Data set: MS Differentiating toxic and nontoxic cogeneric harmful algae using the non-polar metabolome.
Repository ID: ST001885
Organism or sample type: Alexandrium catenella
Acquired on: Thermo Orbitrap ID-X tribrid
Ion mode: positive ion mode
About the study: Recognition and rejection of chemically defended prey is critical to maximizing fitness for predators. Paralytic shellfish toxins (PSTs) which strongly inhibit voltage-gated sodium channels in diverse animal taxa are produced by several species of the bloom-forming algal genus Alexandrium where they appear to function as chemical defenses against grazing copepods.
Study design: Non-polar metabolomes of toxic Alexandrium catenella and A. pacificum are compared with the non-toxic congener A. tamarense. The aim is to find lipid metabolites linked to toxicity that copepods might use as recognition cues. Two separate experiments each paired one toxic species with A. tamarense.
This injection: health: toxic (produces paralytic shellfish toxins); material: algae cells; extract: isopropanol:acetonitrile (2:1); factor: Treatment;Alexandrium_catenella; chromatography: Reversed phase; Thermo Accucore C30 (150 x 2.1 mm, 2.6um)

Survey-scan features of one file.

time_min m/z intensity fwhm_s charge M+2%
4.11 570.488 1.1e6 4 1 9
4.11 708.512 8.1e5 5 1 10
4.11 610.481 5.8e5 4 1 -
4.12 451.462 1.2e6 4 1 -
4.12 694.496 9.4e5 4 1 13
4.12 731.536 7.7e5 6 1 12
4.12 538.567 6.2e5 4 1 -
4.14 794.578 2.0e6 4 - -
4.14 1130.820 4.4e5 4 1 -
4.14 725.454 4.0e5 4 1 -
4.15 780.562 2.1e6 4 1 15
4.15 799.533 9.4e5 4 - -
4.16 838.571 1.6e6 4 1 4
4.16 566.478 1.1e6 6 1 6
4.16 814.619 7.2e5 6 - -
4.16 949.569 6.8e5 4 1 -
4.16 630.509 4.3e5 4 1 -
4.17 778.547 8.1e5 4 1 -
4.17 864.586 6.4e5 5 1 23
4.17 891.563 4.5e5 5 1 18
4.18 712.584 2.0e6 5 1 -
4.18 800.528 1.4e6 4 1 14
4.18 684.552 6.8e5 5 1 12
4.19 689.508 3.2e6 6 1 9
4.19 790.538 1.3e6 5 1 13
4.19 667.526 8.9e5 6 1 -
4.20 1000.724 1.6e6 4 1 24
4.20 930.645 1.4e6 4 1 18
4.20 1014.739 9.7e5 4 1 21
4.20 764.625 5.0e5 4 1 15
4.21 512.551 2.2e6 4 1 8
4.21 958.677 1.3e6 4 1 25
4.21 820.594 6.3e5 5 1 -
4.21 935.601 6.0e5 4 1 15
4.22 526.567 1.4e6 4 1 8
4.22 788.565 1.3e6 4 1 13
4.22 934.646 3.9e5 6 1 26
4.22 766.583 4.3e6 4 1 11
4.23 764.544 1.0e6 5 1 13
4.25 451.462 4.8e5 6 - -
4.26 802.619 1.3e6 4 1 16
4.26 518.478 1.1e6 4 1 -
4.26 714.588 7.7e5 4 1 10
4.26 416.373 5.2e5 28 1 -
4.26 632.525 4.8e5 5 - -
4.26 546.509 4.0e5 4 1 16
4.27 604.494 3.3e6 5 1 9
4.27 609.449 1.5e6 5 1 9
4.28 685.480 4.3e6 4 1 10
4.28 708.556 3.0e6 4 1 13
4.28 1094.844 2.9e6 4 1 26
4.28 775.533 2.9e6 4 1 12
4.28 784.630 9.4e5 4 1 14
4.28 707.536 5.5e5 5 1 16
4.28 798.609 4.8e5 4 1 -
4.28 701.454 3.9e5 5 1 11
4.29 436.342 1.2e6 43 - -
4.31 810.573 8.5e5 4 1 10
4.31 554.478 5.8e5 5 1 -
4.31 827.599 4.7e5 4 1 -
4.31 970.682 4.5e5 5 1 23
4.32 602.514 1.6e6 6 1 9
4.32 768.635 1.0e6 4 1 16
4.32 413.266 6.8e5 16 1 -
4.33 624.496 6.9e5 5 1 10
4.33 584.504 6.1e5 6 1 11
4.33 1260.767 5.2e5 8 1 34
4.34 668.619 9.1e5 4 1 12
4.35 680.557 5.7e5 5 1 -
4.35 704.604 4.4e5 4 1 -
4.36 478.389 1.5e6 31 1 -
4.36 492.405 7.2e5 28 1 -
4.36 722.605 4.7e5 4 1 -
4.36 720.599 3.9e5 4 1 -
4.38 757.552 1.6e6 6 1 -
4.38 439.462 4.9e5 4 1 -
4.38 935.553 4.7e5 5 1 20
4.38 837.552 4.1e5 4 1 -
4.39 1448.003 9.9e5 4 1 56
4.39 800.588 7.8e5 4 1 11
4.39 841.576 4.8e5 4 2 -
4.39 385.274 4.8e5 4 1 -
4.39 706.541 4.3e5 4 1 -
4.39 814.635 3.9e5 5 1 -
4.40 751.470 1.0e6 6 1 19
4.40 713.514 6.7e5 4 1 15
4.40 803.483 4.8e5 4 1 15
4.40 800.619 3.8e5 3 1 -
4.41 792.590 9.0e5 4 1 12
4.41 894.682 7.7e5 4 1 17
4.42 1297.955 7.1e5 4 1 46
4.42 392.288 4.8e5 47 - -
4.42 932.661 4.8e5 7 1 15
4.43 592.650 2.2e6 4 1 9
4.43 1325.003 4.9e5 4 1 42
4.44 656.540 7.0e5 4 1 -
4.44 677.619 6.0e5 4 1 -
4.44 1002.739 5.4e5 4 1 30
4.44 545.456 4.7e5 4 1 -
4.45 569.435 2.2e6 4 1 11
4.45 1147.909 1.0e6 4 1 35
4.45 635.572 7.7e5 4 - -
4.45 1174.956 6.9e5 4 1 34
4.45 670.556 4.7e5 4 1 -
4.45 608.525 7.7e5 6 1 -
4.45 563.467 7.5e5 6 1 -
4.45 540.535 4.2e5 7 1 -
4.45 1106.823 4.1e5 7 1 43
4.46 494.566 1.1e6 5 1 -
4.46 545.456 5.7e5 2 - -
4.46 1180.021 5.2e5 3 1 34
4.46 883.625 3.8e5 4 1 -
4.47 577.519 1.5e6 5 1 8
4.47 369.352 9.4e5 6 1 -
4.47 788.589 9.2e5 5 1 -
4.47 578.535 6.2e5 6 - -
4.47 786.573 4.2e5 4 1 -
4.48 612.496 3.9e6 6 1 8
4.48 825.549 3.2e6 3 1 14
4.48 603.535 2.5e6 4 1 11
4.48 771.573 1.7e6 4 - -
4.48 749.533 1.4e6 4 1 6
4.48 692.559 5.9e5 3 1 -
4.48 1176.886 4.3e5 4 1 38
4.48 819.512 4.2e5 4 1 -
4.49 775.549 2.2e6 5 1 14
4.49 1098.714 2.1e6 5 1 28
4.49 851.564 2.0e6 3 1 12
4.49 797.530 1.9e6 4 1 15
4.49 593.525 9.6e5 6 1 -
4.49 771.515 8.8e5 4 1 -
4.49 656.525 7.0e5 4 1 49
4.49 1103.670 4.2e5 3 1 -
4.49 338.342 3.8e5 12 1 -
4.50 846.609 4.5e6 4 1 15
4.50 590.476 7.5e5 3 1 -
4.51 800.604 4.4e6 4 1 12
4.51 772.574 1.6e6 4 1 15
4.51 814.620 9.8e5 2 1 -
4.51 872.604 7.5e5 2 - -
4.51 823.589 7.4e5 3 2 -
4.51 873.607 6.7e5 2 - -
4.51 668.525 5.8e5 4 1 -
4.51 786.588 5.3e5 4 1 -
4.52 609.449 3.1e6 4 1 10
4.52 657.520 7.5e5 7 1 -
4.52 944.718 4.0e5 6 1 -
4.53 568.494 3.3e6 4 1 9
4.53 1221.924 1.4e6 4 1 42
4.53 725.518 7.3e5 5 1 -
4.54 1247.940 3.6e6 6 1 43
4.54 613.483 3.5e6 4 1 10
4.54 720.562 2.8e6 3 1 9
4.54 595.472 1.7e6 6 1 13
4.54 651.439 1.4e6 6 1 10
4.54 682.541 5.0e5 3 1 -
4.54 477.478 4.4e5 7 1 -
4.54 1099.675 4.3e5 6 - -
4.54 1242.985 4.0e5 4 - -
4.55 850.617 2.3e6 4 1 15
4.55 285.242 2.2e6 4 1 -
4.55 1060.802 7.2e5 6 1 28
4.55 311.237 4.8e5 3 - -
4.55 173.449 4.6e5 3 - -
4.55 750.586 4.3e5 3 - -
4.55 569.456 3.9e5 6 1 -
4.56 660.577 7.1e5 5 - -
4.57 371.316 8.5e5 43 - -
4.57 703.452 4.9e5 7 1 -
4.57 1072.307 3.9e5 3 - -
4.58 756.599 1.6e6 5 1 15
4.58 636.577 6.0e5 6 1 -
4.58 469.509 4.7e5 6 1 -
4.58 921.574 4.7e5 6 1 -
4.58 691.523 4.0e5 5 - -
4.59 650.518 6.7e5 6 - -
4.59 339.289 4.3e5 6 - -
4.59 847.895 4.2e5 4 1 -
4.60 625.552 5.4e5 6 1 -
4.60 1364.008 5.0e5 4 1 58
4.60 750.636 4.6e5 6 1 -
4.61 774.609 1.5e6 3 1 11
4.61 610.184 1.2e6 4 1 31
4.61 667.598 5.2e5 6 1 -
4.62 656.525 2.1e6 5 1 -
4.62 649.515 1.5e6 6 - -
4.62 694.573 1.4e6 6 1 10
4.62 593.525 1.2e6 5 1 16
4.62 736.620 1.1e6 6 1 10
4.62 671.497 9.9e5 5 1 -
4.62 511.556 9.8e5 7 - -
4.62 638.583 8.9e5 5 1 11
4.62 906.703 7.4e5 7 1 13
4.62 1134.640 5.6e5 5 - -
4.62 525.572 5.5e5 6 1 -
4.62 780.635 4.1e5 8 1 26
4.62 905.698 4.0e5 5 - -
4.63 754.619 2.3e6 4 1 11
4.63 615.507 8.1e5 5 1 -
4.63 474.452 4.6e5 4 - -
4.64 680.630 4.8e5 4 1 16
4.65 772.594 1.3e6 6 1 -
4.65 797.589 1.0e6 4 1 17
4.65 756.556 1.0e6 5 1 13
4.65 661.480 6.5e5 5 - -
4.65 1135.644 3.9e5 4 1 -
4.66 806.614 7.3e5 5 1 -
4.68 732.556 2.4e6 5 1 15
4.68 760.588 8.8e5 4 1 13
4.68 537.572 6.8e5 3 1 -
4.68 450.467 2.7e6 4 1 6
4.68 737.512 1.0e6 4 1 12
4.69 550.629 3.1e6 4 1 8
4.70 649.588 2.2e6 4 1 8
4.70 691.635 1.6e6 4 1 14
4.70 705.651 8.9e5 4 1 9
4.70 1230.035 8.0e5 3 1 36
4.70 648.568 4.1e5 4 1 -
4.71 1138.956 1.7e6 4 1 32
4.71 762.573 1.0e6 5 1 -
4.71 694.619 6.7e5 6 1 -
4.71 1208.053 5.7e5 3 1 35
4.71 705.518 5.5e5 4 2 -
4.72 535.433 3.4e6 4 1 5
4.72 1054.653 3.0e6 6 1 25
4.72 1047.877 2.3e6 4 1 28
4.72 1028.755 5.5e5 6 1 27
4.72 530.478 5.2e5 4 1 -
4.72 958.677 4.7e5 5 1 21
4.72 495.441 4.1e5 4 1 -
4.73 556.605 5.3e5 2 - -
4.73 1042.771 3.8e5 7 1 33
4.74 476.463 9.1e5 2 1 -
4.74 1057.001 4.4e5 5 1 31
4.75 987.904 1.6e6 3 1 22
4.76 843.755 1.1e6 6 1 19
4.76 788.589 8.6e5 5 1 19
4.76 511.531 7.2e5 4 1 -
4.76 780.576 4.4e5 6 1 -
4.77 475.460 3.7e6 5 1 4
4.77 498.536 3.6e6 5 1 5
4.77 497.515 1.6e6 5 1 -
4.77 526.567 1.4e6 5 1 -
4.77 927.930 1.0e6 4 1 28
4.77 880.666 7.1e5 6 1 24
4.78 993.053 2.2e6 3 1 22
4.78 1007.069 8.4e5 3 1 24
4.78 772.594 7.4e5 5 1 -
4.78 710.572 5.4e5 4 - -
4.78 590.535 4.6e5 4 1 -
4.79 687.496 9.5e5 4 1 10
4.79 568.614 6.3e5 4 1 -
4.79 936.662 4.3e5 4 1 -
4.80 682.541 4.0e6 4 1 10
4.80 606.509 2.1e6 4 1 9
4.80 611.465 8.5e5 4 1 -
4.80 814.604 5.1e5 5 - -
4.80 1203.029 9.8e5 2 1 39
4.80 1217.045 4.5e5 3 1 -
4.81 1137.906 9.2e5 3 1 27
4.81 1583.145 7.1e5 3 1 69
4.81 806.591 5.9e5 6 1 -
4.81 567.602 4.6e5 3 - -
4.82 580.614 6.9e5 6 - -
4.83 616.551 5.4e5 5 1 -
4.83 1273.911 5.1e5 3 1 -
4.83 1778.371 5.0e5 4 1 73
4.83 637.480 4.1e5 6 - -
4.84 479.494 4.5e6 5 1 6
4.84 1141.940 2.6e6 4 1 27
4.84 1369.938 1.5e6 4 - -
4.84 721.507 1.3e6 6 - -
4.84 738.550 6.1e5 8 - -
4.84 607.391 5.2e5 4 1 -
4.85 752.661 6.9e5 7 1 -
4.85 791.549 4.8e5 6 1 -
4.86 1398.989 2.2e6 4 1 41
4.86 722.527 1.5e6 7 1 -
4.86 1299.927 1.3e6 4 1 39
4.86 173.449 8.2e5 4 - -
4.86 1384.974 7.5e5 3 1 29
4.86 1294.972 7.2e5 4 1 66
4.86 1356.942 3.8e5 4 1 -
4.87 707.491 3.3e6 7 1 -
4.87 792.606 1.0e6 4 1 -
4.87 1325.901 8.1e5 4 1 -
4.87 706.496 7.3e5 4 1 -
4.87 722.510 4.9e5 6 - -
4.87 1805.389 4.8e5 3 - -
4.87 694.496 4.5e5 6 1 -
4.87 1070.757 3.8e5 7 - -
4.88 173.448 5.3e5 6 - -
4.88 808.630 5.3e5 4 1 -
4.88 1075.713 4.6e5 6 - -
4.88 607.541 3.8e5 7 - -
4.90 701.410 4.6e5 6 - -
4.94 1162.870 6.2e5 5 1 34
4.94 969.621 4.7e5 11 - -
4.95 964.666 9.0e5 14 1 26
4.95 984.692 6.5e5 4 1 18
4.95 992.697 4.0e5 13 1 -
4.96 1068.786 5.4e5 4 1 29
4.97 870.682 1.9e6 4 1 23
4.97 1054.771 7.3e5 5 1 30
4.97 587.465 5.9e5 4 1 -
4.97 810.703 5.4e5 7 - -
4.98 786.609 1.8e6 5 1 13
4.98 582.509 8.6e5 9 1 8
4.98 791.565 4.3e5 4 1 -
5.00 479.493 2.9e6 6 1 5
5.01 566.598 2.5e6 6 1 7
5.01 580.614 1.8e6 5 1 8
5.02 682.541 6.6e5 6 1 11
5.02 656.525 4.3e5 6 1 12
5.03 953.627 4.6e5 11 - -
5.04 669.614 6.1e5 6 1 9
5.04 683.630 4.0e5 6 1 -
5.04 627.567 3.8e5 6 1 11
5.06 802.604 1.5e6 4 1 13
5.08 637.480 1.4e6 4 1 11
5.08 436.342 1.3e6 19 - -
5.08 413.266 8.3e5 20 - -
5.08 393.298 3.9e5 18 - -
5.08 660.556 3.8e5 6 1 -
5.09 632.525 2.8e6 5 1 8
5.09 478.389 1.5e6 19 - -
5.09 868.745 4.6e5 6 1 16
5.11 696.650 5.3e5 5 1 17
5.13 828.620 6.9e5 6 1 -
5.13 416.373 4.6e5 19 1 -
5.14 437.345 3.8e5 19 - -
5.15 658.541 2.5e6 5 1 12
5.15 663.496 7.9e5 5 1 12
5.15 479.392 5.2e5 18 - -
5.16 620.682 1.2e6 6 1 10
5.16 572.525 7.9e5 4 1 6
5.16 946.655 4.2e5 9 1 -
5.17 708.512 6.7e5 6 1 12
5.18 663.454 7.1e5 4 1 11
5.20 1139.809 7.9e5 4 1 31
5.21 926.786 4.1e5 7 1 -
5.22 892.666 3.8e5 13 1 -
5.23 926.708 1.2e6 4 1 19
5.23 869.590 4.2e5 10 1 -
5.24 582.593 8.2e5 5 1 -
5.25 624.640 2.0e6 4 1 10
5.25 1038.739 5.6e5 5 1 38
5.26 537.535 3.1e6 4 1 5
5.26 638.656 1.6e6 5 1 11
5.26 636.556 1.2e6 6 1 9
5.26 1068.668 5.9e5 4 1 26
5.26 681.468 4.1e5 5 1 -
5.26 801.608 3.8e5 2 - -
5.27 591.498 2.3e6 4 1 14
5.27 573.488 1.9e6 4 1 13
5.27 794.591 1.5e6 5 1 9
5.27 1010.708 1.4e6 5 1 24
5.27 1519.155 9.2e5 4 1 59
5.27 1134.854 7.5e5 6 1 42
5.27 1094.802 5.8e5 4 1 28
5.27 335.258 5.0e5 5 - -
5.27 313.274 4.3e5 5 - -
5.27 522.597 1.1e6 6 1 -
5.27 1056.807 8.9e5 5 1 26
5.27 864.635 8.8e5 7 1 -
5.27 1080.786 8.7e5 4 1 35
5.27 629.454 7.8e5 4 1 -
5.28 1196.764 4.0e5 5 1 43
5.29 720.590 2.3e6 5 1 12
5.29 1815.212 1.9e6 4 1 106
5.29 799.604 1.3e6 5 1 -
5.29 1500.029 6.8e5 4 1 105
5.29 1837.193 5.1e5 5 1 -
5.29 173.449 4.5e5 6 - -
5.29 933.517 3.8e5 5 - -
5.30 1522.011 2.1e6 4 1 75
5.30 1088.834 1.9e6 5 1 -
5.30 1545.087 5.8e5 4 1 56
5.30 966.682 4.1e5 16 - -
5.31 954.595 8.7e5 4 1 -
5.32 1010.658 3.6e6 6 1 28
5.32 908.530 3.6e6 4 - -
5.32 912.538 3.2e6 5 1 10
5.32 1818.067 1.8e6 3 1 -
5.32 532.439 9.1e5 5 1 -
5.32 1840.050 4.4e5 3 1 89
5.32 515.413 3.9e5 4 - -
5.33 634.541 4.1e6 4 1 7
5.33 894.528 5.8e5 5 1 -
5.33 999.507 4.8e5 4 - -
5.33 1090.840 4.3e5 5 - -
5.33 982.627 4.1e5 6 1 26
5.34 639.496 6.6e5 4 1 -
5.34 560.471 6.5e5 4 1 -
5.34 999.643 5.2e5 6 - -
5.34 1548.027 4.8e5 3 1 79
5.36 1572.026 6.2e5 3 1 81
5.36 1114.849 4.4e5 7 1 -
5.37 971.570 5.0e5 5 1 -
5.38 952.724 5.8e5 4 1 26
